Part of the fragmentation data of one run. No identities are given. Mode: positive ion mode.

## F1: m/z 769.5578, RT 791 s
109.1004 6 | 131.0831 5 | 145.1043 6 | 146.9829 14 | 184.0740 98 | 239.2346 6 | 282.2848 6 | 341.3057 11 | 386.2764 7 | 597.4832 6 | 623.5034 11 | 624.5041 100 | 625.5096 85 | 626.5220 11 | 627.5411 45 | 628.5433 25 | 758.5662 13 | 760.5844 7 | 765.5316 28 | 766.5310 44 | 767.5330 10 | 769.5601 15

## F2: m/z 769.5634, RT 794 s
146.9836 5 | 184.0738 100 | 185.0776 7 | 186.0815 5 | 341.3066 7 | 385.2700 5 | 623.5041 8 | 624.5046 65 | 625.5084 57 | 626.5123 10 | 627.5351 47 | 628.5356 21 | 629.5394 9 | 721.4727 6 | 756.5416 5 | 758.5673 13 | 759.5739 5 | 760.5766 15 | 761.5852 9 | 765.5272 23 | 766.5289 38 | 767.5207 9

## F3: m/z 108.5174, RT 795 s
88.0066 27 | 96.0139 22 | 97.0106 51 | 97.1157 10 | 98.0118 100 | 99.0113 12 | 106.0128 34 | 107.0170 20

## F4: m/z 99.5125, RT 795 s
74.9379 6 | 88.0030 56 | 94.9467 10 | 96.0133 11 | 97.0084 100 | 98.0104 20

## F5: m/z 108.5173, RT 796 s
97.0060 8 | 97.9451 5 | 98.0141 100 | 106.0075 9 | 107.0012 8

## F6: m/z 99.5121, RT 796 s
78.9994 7 | 88.0037 27 | 89.0019 5 | 92.9486 4 | 93.9469 8 | 96.0071 8 | 97.0089 100 | 98.0046 8

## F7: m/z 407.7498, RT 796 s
86.0948 35 | 124.9991 28 | 157.0151 11 | 163.0150 41 | 169.0119 12 | 174.9898 26 | 181.0242 21 | 183.0353 11 | 184.0733 34 | 185.0111 17 | 189.0082 26 | 203.0227 17 | 239.0560 11 | 334.1711 56 | 337.1687 100 | 338.1696 22 | 339.1633 35 | 340.1684 11 | 352.1916 12 | 354.1960 34 | 359.1860 10 | 407.7554 20

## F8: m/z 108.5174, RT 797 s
80.9831 4 | 88.0022 10 | 94.0127 14 | 96.0038 9 | 97.0108 7 | 98.0133 100 | 101.0054 7 | 105.0338 9 | 107.0170 9

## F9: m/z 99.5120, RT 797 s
79.9967 6 | 88.0049 29 | 89.0025 6 | 96.0112 6 | 97.0099 100 | 98.0062 16

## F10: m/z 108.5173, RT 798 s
97.0082 45 | 98.0131 100

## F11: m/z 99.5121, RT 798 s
74.9371 10 | 88.0031 28 | 89.0008 8 | 89.9474 5 | 93.8620 7 | 97.0094 100 | 98.0050 27

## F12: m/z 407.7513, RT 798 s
86.0966 29 | 125.0006 28 | 163.0158 31 | 174.9914 15 | 184.0733 42 | 189.0042 20 | 258.0047 13 | 313.2046 18 | 331.2171 34 | 334.1689 32 | 335.1567 12 | 335.1787 15 | 337.1654 100 | 337.2008 13 | 338.1707 16 | 339.1671 20 | 352.1723 12 | 354.1972 26 | 357.1975 15 | 359.1826 12 | 367.1966 14 | 395.7659 18

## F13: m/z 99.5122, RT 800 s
79.0031 20 | 87.0047 11 | 88.0048 29 | 90.9495 11 | 96.9224 21 | 97.0110 100 | 97.9859 19 | 98.0079 29

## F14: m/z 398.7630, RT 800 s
86.0970 13 | 124.9987 12 | 163.0164 9 | 180.9626 5 | 181.0255 3 | 184.0751 6 | 283.2622 4 | 313.2050 18 | 319.1946 15 | 320.2026 4 | 321.2118 7 | 331.2157 29 | 337.2052 100 | 338.2101 21 | 339.1651 4 | 339.2208 33 | 340.2243 6 | 343.1944 4 | 355.2181 14 | 357.2321 21 | 367.1955 5 | 398.7625 37

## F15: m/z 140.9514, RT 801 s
88.9283 4 | 96.9713 7 | 97.9691 6 | 112.0273 11 | 115.9625 8 | 117.9735 5 | 125.9666 7 | 126.9698 15 | 127.9712 5 | 130.9965 9 | 131.9726 10 | 133.9757 12 | 137.9840 4 | 138.9636 4 | 140.9515 100

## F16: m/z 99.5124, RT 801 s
76.9291 6 | 78.9954 8 | 87.0031 8 | 88.0038 31 | 88.0232 31 | 89.0027 8 | 93.9539 6 | 95.0088 8 | 96.0078 17 | 97.0096 100 | 97.0275 31 | 97.0965 3 | 98.0083 39

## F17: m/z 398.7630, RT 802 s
86.0954 9 | 125.0008 9 | 163.0159 10 | 180.9544 3 | 181.0273 3 | 184.0707 7 | 313.2003 7 | 319.1926 12 | 320.2036 3 | 321.2079 5 | 331.2151 28 | 337.2050 100 | 338.2073 23 | 339.2199 34 | 340.2285 10 | 343.1968 4 | 355.2176 16 | 356.2163 4 | 357.2308 13 | 358.2359 3 | 367.1903 6 | 398.7638 43

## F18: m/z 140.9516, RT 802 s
84.9550 8 | 85.9457 7 | 96.9733 6 | 102.9565 4 | 103.9540 8 | 113.9009 11 | 113.9714 7 | 115.9628 5 | 116.0061 7 | 116.9716 31 | 118.9663 26 | 120.9634 9 | 126.9722 30 | 133.9710 13 | 136.0027 6 | 137.9652 10 | 140.9507 100

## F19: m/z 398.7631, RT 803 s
86.0967 10 | 124.9989 11 | 162.9476 3 | 163.0183 9 | 166.0602 3 | 180.9601 4 | 184.0759 4 | 283.2646 3 | 313.2086 6 | 319.1965 16 | 320.1978 4 | 321.2122 4 | 331.2151 14 | 332.2188 6 | 337.2059 100 | 338.2096 19 | 339.2220 33 | 340.2281 7 | 355.2163 18 | 357.2329 13 | 367.1954 4 | 398.7627 33

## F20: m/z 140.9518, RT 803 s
85.9455 4 | 88.9900 6 | 95.9718 4 | 96.9753 9 | 97.9675 19 | 110.9605 8 | 112.0292 8 | 113.9653 16 | 115.9635 19 | 116.9717 20 | 117.9587 4 | 117.9823 6 | 118.9683 15 | 120.9567 8 | 125.9625 6 | 126.9732 35 | 127.9695 6 | 128.9507 8 | 130.9787 11 | 131.9746 31 | 140.9515 100

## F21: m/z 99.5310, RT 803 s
87.0020 38 | 88.0053 30 | 89.0003 7 | 90.9524 7 | 92.9418 6 | 96.0103 48 | 97.0085 100 | 97.0270 16 | 98.0081 7

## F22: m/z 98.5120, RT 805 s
77.9982 8 | 82.9933 10 | 86.9783 14 | 87.0038 98 | 87.0355 7 | 88.0058 27 | 88.0237 7 | 88.1089 10 | 90.9499 10 | 94.9973 9 | 95.0122 9 | 96.0090 100 | 97.0095 34

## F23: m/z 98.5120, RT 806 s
77.9978 25 | 86.0039 10 | 87.0038 100 | 88.0025 11 | 88.0228 17 | 89.0097 11 | 90.9484 5 | 96.0097 79 | 97.0110 20

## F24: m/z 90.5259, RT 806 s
74.9951 10 | 79.0184 12 | 85.0263 15 | 87.0039 100 | 88.0035 40 | 88.0227 54

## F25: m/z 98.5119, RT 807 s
78.0003 3 | 86.0089 7 | 86.9797 4 | 87.0043 100 | 87.0762 3 | 88.0040 4 | 90.9502 7 | 95.0111 15 | 96.0089 70 | 97.0090 4

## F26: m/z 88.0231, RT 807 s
86.0108 95 | 86.1076 100

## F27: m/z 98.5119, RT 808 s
77.9971 4 | 86.0056 9 | 87.0036 72 | 88.0029 2 | 88.0235 3 | 88.9497 4 | 89.0015 4 | 90.9467 5 | 92.1175 4 | 95.0113 5 | 96.0088 100 | 97.0066 4

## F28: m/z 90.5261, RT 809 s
77.9978 17 | 79.0178 9 | 86.0203 3 | 86.9633 3 | 87.0036 100 | 87.0635 3 | 87.0938 3 | 88.0007 6 | 88.0234 20

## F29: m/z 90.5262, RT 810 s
77.9990 3 | 79.0169 8 | 86.9713 4 | 87.0035 100 | 87.9298 4 | 88.0052 5 | 88.0228 32

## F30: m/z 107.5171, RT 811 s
76.9993 51 | 84.0149 29 | 86.0069 87 | 87.0035 31 | 93.0225 80 | 94.0219 24 | 95.0130 100 | 96.0107 88 | 105.0289 27

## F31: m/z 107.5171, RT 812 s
84.0172 21 | 86.0070 65 | 86.9790 11 | 87.0085 18 | 93.0216 100 | 95.0140 72 | 96.0093 44 | 98.0155 21 | 105.0308 29

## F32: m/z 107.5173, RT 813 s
75.0109 34 | 84.0148 68 | 86.0068 100 | 87.0031 27 | 88.9521 38 | 93.0196 75 | 95.0086 66 | 96.0043 28 | 97.0114 85 | 98.0137 39 | 104.0083 19 | 105.9697 24

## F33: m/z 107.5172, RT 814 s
75.0080 46 | 78.0020 17 | 86.0059 35 | 87.0023 57 | 93.0205 100 | 95.0103 58 | 95.0303 28 | 97.9374 8 | 97.9999 25 | 104.0198 27 | 105.0347 26

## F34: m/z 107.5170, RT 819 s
85.9635 35 | 86.0093 42 | 86.9441 27 | 87.0026 23 | 87.0604 27 | 93.0195 100 | 94.9976 18 | 95.0095 43 | 96.0093 26 | 96.9144 13 | 96.9982 29 | 98.0133 79 | 104.0166 23 | 106.0100 35

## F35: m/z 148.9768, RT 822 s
88.9053 18 | 108.9568 16 | 113.9634 36 | 114.0900 25 | 121.9668 21 | 126.9403 14 | 126.9708 100 | 128.0207 45 | 130.0088 12 | 131.9239 12 | 131.9790 38 | 132.1011 24 | 133.9509 15 | 140.9513 38 | 141.9553 55 | 143.0289 27 | 144.9871 19 | 146.0202 13 | 148.9774 26

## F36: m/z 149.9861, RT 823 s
84.9587 11 | 108.9539 16 | 113.9633 19 | 121.9726 25 | 123.0210 16 | 126.9730 47 | 128.9849 17 | 131.9539 18 | 132.0977 26 | 137.0279 23 | 140.9525 100 | 141.9518 14 | 144.9837 80 | 145.0348 16 | 146.9825 9 | 147.0297 18

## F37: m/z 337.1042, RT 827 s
148.9855 10 | 162.8759 9 | 175.8842 9 | 178.9742 9 | 225.0839 12 | 228.8941 13 | 253.8871 13 | 264.9525 8 | 272.0422 9 | 273.8094 8 | 278.7835 10 | 284.9761 12 | 288.8928 9 | 294.8817 11 | 307.9330 10 | 310.9646 19 | 311.8675 9 | 311.9120 10 | 313.9219 9 | 327.9023 11 | 335.1660 9 | 337.1044 100

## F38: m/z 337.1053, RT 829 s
115.0378 12 | 152.9445 13 | 161.0291 6 | 167.0239 15 | 169.9498 6 | 177.9567 7 | 190.8668 10 | 197.9665 11 | 209.8802 11 | 210.0312 9 | 221.0362 7 | 237.8913 7 | 264.9505 8 | 280.9195 12 | 282.9916 12 | 286.9577 9 | 290.9147 9 | 312.9960 8 | 314.8754 6 | 316.3792 10 | 335.1895 8 | 337.1045 100

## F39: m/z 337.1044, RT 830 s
145.0451 8 | 149.9967 9 | 164.9471 7 | 164.9850 13 | 179.0275 9 | 180.9135 7 | 195.9531 8 | 203.0220 7 | 218.9233 9 | 237.0209 8 | 247.9941 10 | 252.9110 8 | 264.8985 10 | 265.9158 8 | 267.8738 9 | 278.9164 11 | 293.0175 10 | 300.9258 9 | 304.3630 7 | 309.0029 7 | 316.9611 7 | 337.1013 100

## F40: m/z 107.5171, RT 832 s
86.0033 67 | 87.0027 52 | 93.0182 100 | 94.9973 45 | 99.0101 40 | 105.0293 42

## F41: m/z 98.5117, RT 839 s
77.9965 7 | 86.0087 7 | 86.9836 4 | 87.0040 79 | 90.9464 7 | 93.0496 3 | 96.0086 100 | 97.0064 4

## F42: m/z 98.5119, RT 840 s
77.9988 7 | 80.0520 3 | 86.0043 6 | 87.0037 66 | 88.0241 2 | 88.9509 2 | 90.9399 4 | 96.0091 100 | 96.1032 3 | 96.1235 2

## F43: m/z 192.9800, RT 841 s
113.9811 14 | 116.9638 34 | 123.9653 13 | 128.9672 23 | 134.9769 10 | 144.9538 8 | 145.9677 19 | 148.9888 26 | 149.9326 10 | 151.9411 11 | 157.0096 20 | 163.9769 10 | 164.9814 100 | 167.9805 9 | 170.9714 33 | 177.0540 11 | 178.9671 9 | 182.9983 22 | 184.9541 11 | 186.9266 9 | 188.9237 23 | 192.9786 86

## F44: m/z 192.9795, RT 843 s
86.9515 11 | 123.9642 12 | 127.0377 10 | 130.9997 11 | 133.9700 12 | 134.9768 31 | 136.9473 13 | 142.9632 12 | 145.9668 12 | 146.9804 16 | 148.9817 12 | 154.0793 15 | 156.0365 34 | 163.9713 15 | 164.9856 94 | 170.9142 15 | 170.9448 18 | 170.9781 16 | 175.0926 16 | 177.9884 29 | 184.9811 16 | 192.9807 100

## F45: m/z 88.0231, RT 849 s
87.0034 100 | 87.5055 12

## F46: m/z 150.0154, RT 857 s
77.0369 25 | 92.9656 28 | 107.9597 15 | 114.0282 31 | 128.0231 27 | 132.0054 15 | 132.0527 21 | 132.1033 26 | 134.0990 25 | 150.0144 100

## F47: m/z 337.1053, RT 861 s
99.1131 8 | 151.0640 6 | 188.9215 12 | 191.0216 9 | 203.0006 5 | 208.8407 7 | 208.9900 6 | 222.8928 5 | 224.0081 8 | 244.1288 3 | 244.2967 4 | 251.8431 5 | 252.9617 9 | 264.9474 6 | 277.1741 6 | 290.0139 7 | 297.8793 10 | 301.0400 9 | 311.3738 6 | 317.0255 13 | 331.2060 6 | 337.1083 100

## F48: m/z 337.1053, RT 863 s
85.0986 5 | 113.9666 7 | 131.0060 6 | 136.9527 5 | 164.9810 10 | 191.0222 7 | 234.0185 6 | 234.9812 6 | 246.9223 5 | 254.8013 6 | 259.9589 6 | 260.9791 8 | 262.9961 5 | 267.0841 7 | 276.0348 6 | 278.9826 5 | 279.8554 5 | 294.9276 6 | 299.8872 5 | 314.1486 6 | 332.9207 5 | 337.1089 100

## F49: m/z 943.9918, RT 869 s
83.0219 14 | 114.9704 7 | 292.0313 7 | 346.7206 7 | 414.3885 7 | 456.8793 8 | 507.8498 7 | 529.6283 12 | 532.1517 8 | 572.8092 11 | 620.5171 18 | 625.8184 8 | 674.5898 9 | 757.8121 8 | 765.3093 7 | 769.4569 7 | 834.7299 10 | 834.7831 10 | 841.6630 7 | 852.6965 8 | 862.2872 16 | 943.9887 100

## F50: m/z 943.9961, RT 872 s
408.4439 6 | 488.9092 7 | 566.7923 8 | 582.7532 14 | 590.2627 9 | 622.7684 10 | 636.6028 18 | 680.7010 9 | 709.4562 8 | 729.8480 12 | 735.7801 8 | 744.7350 13 | 748.1955 14 | 753.8392 7 | 787.6543 11 | 808.4429 8 | 811.7125 12 | 812.7202 6 | 836.8008 7 | 867.6035 7 | 907.7297 17 | 943.9827 100

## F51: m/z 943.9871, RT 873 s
83.0138 13 | 174.0362 11 | 191.9614 9 | 336.8726 8 | 386.3875 18 | 577.6445 7 | 585.1082 10 | 604.8144 10 | 640.1418 16 | 662.7831 11 | 697.6843 8 | 734.7759 9 | 747.2009 8 | 747.3214 13 | 780.7336 14 | 796.7305 7 | 809.7342 7 | 824.3384 12 | 849.4624 9 | 872.1935 8 | 942.1048 9 | 944.0010 100

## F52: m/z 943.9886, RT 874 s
337.9418 12 | 341.3653 4 | 414.9924 9 | 458.4956 5 | 496.8563 7 | 637.6802 10 | 640.6683 7 | 643.7858 11 | 648.8783 9 | 699.9154 7 | 737.2968 9 | 768.2848 9 | 773.0750 4 | 792.1165 11 | 799.8349 9 | 806.0436 12 | 809.4275 9 | 814.7187 13 | 890.5886 5 | 941.8007 7 | 943.9867 100

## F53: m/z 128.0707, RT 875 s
116.0376 18 | 128.0702 100

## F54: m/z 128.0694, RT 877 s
117.0079 25 | 128.0714 100

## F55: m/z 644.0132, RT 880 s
277.9298 10 | 293.0603 11 | 352.0108 10 | 422.8507 6 | 436.8743 10 | 438.9395 7 | 448.8599 10 | 469.1569 11 | 479.9247 10 | 483.0145 8 | 490.8685 9 | 492.8442 12 | 511.8566 7 | 524.4258 8 | 535.9022 9 | 537.8393 11 | 543.2145 10 | 596.6891 5 | 607.8156 8 | 613.3139 5 | 622.4739 7 | 644.0120 100

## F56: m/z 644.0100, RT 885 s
317.8174 10 | 356.9660 6 | 384.9528 9 | 388.9075 7 | 392.8947 5 | 400.8858 8 | 423.9923 11 | 426.7392 9 | 461.2407 9 | 469.3245 5 | 494.8882 10 | 494.9971 10 | 497.0366 6 | 513.9567 7 | 539.3812 9 | 547.0000 14 | 549.4572 6 | 573.7113 4 | 626.4051 5 | 644.0138 100

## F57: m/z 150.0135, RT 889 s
84.9569 12 | 88.0130 13 | 104.0542 19 | 110.9757 11 | 113.9645 14 | 122.0138 14 | 126.0402 15 | 128.0106 12 | 130.9964 10 | 131.0423 16 | 131.0859 15 | 131.9277 8 | 132.0098 15 | 132.1070 17 | 135.0869 7 | 138.9793 21 | 146.0291 19 | 150.0141 100

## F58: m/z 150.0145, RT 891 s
86.9539 42 | 119.0173 28 | 122.0196 64 | 132.0983 55 | 150.0167 100

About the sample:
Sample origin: Mus musculus
Acquired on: Bruker impact HD (Q-TOF)
Preparation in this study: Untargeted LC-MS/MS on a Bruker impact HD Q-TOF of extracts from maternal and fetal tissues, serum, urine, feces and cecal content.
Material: fetal liver
Time: embryonic day 17.5
Data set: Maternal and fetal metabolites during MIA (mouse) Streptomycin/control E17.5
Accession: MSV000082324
